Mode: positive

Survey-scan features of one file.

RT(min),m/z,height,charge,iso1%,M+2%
8.43,241.881,2.5e1,-,-,-
8.43,156.969,1.4e1,-,-,-
8.44,186.961,5.0e1,-,-,-
8.44,169.982,2.5e1,-,-,-
8.45,114.971,1.5e1,-,-,-
8.45,126.966,1.2e1,-,-,-
8.46,184.984,2.3e1,-,-,-
8.47,139.988,3.2e1,-,-,-
8.48,112.516,1.6e1,-,-,-
8.49,201.011,2.4e1,-,-,-
8.52,112.961,2.6e1,-,-,-
8.52,102.091,2.4e1,-,-,-
8.52,241.880,2.3e1,-,-,-
8.52,169.977,2.0e1,-,-,-
8.52,303.881,1.3e1,-,-,-
8.52,113.063,1.2e1,-,-,-
8.53,186.961,5.2e1,-,-,-
8.54,265.100,2.8e1,-,-,-
8.54,185.976,1.6e1,-,-,-
8.55,114.967,1.2e1,-,-,-
8.56,201.004,2.7e1,-,-,-
8.57,100.013,1.1e1,-,-,-
8.63,139.988,3.4e1,-,-,-
8.63,158.000,1.6e1,-,-,-
8.65,182.982,3.7e1,-,-,-
8.65,113.018,1.2e1,-,-,-
8.65,141.001,1.1e1,-,-,-
8.65,139.958,1.1e1,-,-,-
8.66,265.108,3.2e1,-,-,-
8.66,100.508,3.2e1,-,-,-
8.68,154.996,4.0e1,-,-,-
8.71,110.018,3.9e1,-,-,-
8.71,115.964,2.6e1,-,-,-
8.71,117.961,1.2e1,-,-,-
8.73,184.984,2.5e1,-,-,-
8.74,185.989,1.5e1,-,-,-
8.74,140.993,1.1e1,-,-,-
8.75,111.520,2.0e1,-,-,-
8.75,171.990,1.7e1,-,-,-
8.77,201.007,3.2e1,-,-,-
8.77,241.882,2.9e1,-,-,-
8.79,303.882,1.6e1,-,-,-
8.80,241.889,2.8e1,-,-,-
8.81,258.882,1.4e1,-,-,-
8.82,115.969,3.6e1,-,-,-
8.82,111.984,3.4e1,-,-,-
8.82,169.979,2.3e1,-,-,-
8.82,467.290,1.4e1,-,-,-
8.84,171.992,1.8e1,-,-,-
8.86,114.970,1.6e1,-,-,-
8.87,169.976,2.1e1,-,-,-
8.87,145.925,1.2e1,-,-,-
8.87,275.880,1.1e1,-,-,-
8.88,334.238,2.0e1,-,-,-
8.89,112.957,1.5e1,-,-,-
8.90,158.003,1.4e1,-,-,-
8.90,335.261,1.0e1,-,-,-
8.91,154.993,3.5e1,-,-,-
8.91,113.011,1.6e1,-,-,-
8.91,112.519,1.6e1,-,-,-
8.91,171.998,1.5e1,-,-,-
8.92,258.883,1.6e1,-,-,-
8.92,117.965,1.3e1,-,-,-
8.93,154.995,4.0e1,-,-,-
8.93,137.990,1.2e1,-,-,-
8.93,467.277,1.2e1,-,-,-
8.94,111.982,3.2e1,-,-,-
8.96,169.974,1.7e1,-,-,-
8.96,186.955,6.0e1,-,-,-
8.96,115.966,3.3e1,-,-,-
8.96,241.886,3.1e1,-,-,-
9.01,185.982,2.0e1,-,-,-
9.01,337.272,1.4e1,-,-,-
9.01,143.962,2.6e1,-,-,-
9.01,117.959,1.3e1,-,-,-
9.02,156.969,1.2e1,-,-,-
9.04,165.986,1.6e1,-,-,-
9.06,111.519,2.2e1,-,-,-
9.06,143.958,2.1e1,-,-,-
9.07,115.964,3.1e1,-,-,-
9.07,112.961,2.1e1,-,-,-
9.07,222.047,1.0e1,-,-,-
9.08,145.929,1.3e1,-,-,-
9.08,156.965,1.1e1,-,-,-
9.09,433.241,3.9e1,-,-,-
9.10,366.043,3.8e1,-,-,-
9.10,291.027,1.1e1,-,-,-
9.11,489.226,6.2e1,-,-,-
9.11,487.099,5.3e1,-,-,-
9.11,369.176,5.1e1,-,-,-
9.11,826.262,4.9e1,1,82,23
9.11,425.137,4.2e1,1,41,-
9.11,795.323,3.4e1,-,-,-
9.11,323.044,2.3e1,-,-,-
9.11,114.970,1.4e1,-,-,-
9.12,281.100,4.7e1,-,-,-
9.12,489.108,4.2e1,-,-,-
9.12,102.092,3.1e1,-,-,-
9.12,147.066,3.0e1,-,-,-
9.12,235.011,2.2e1,-,-,-
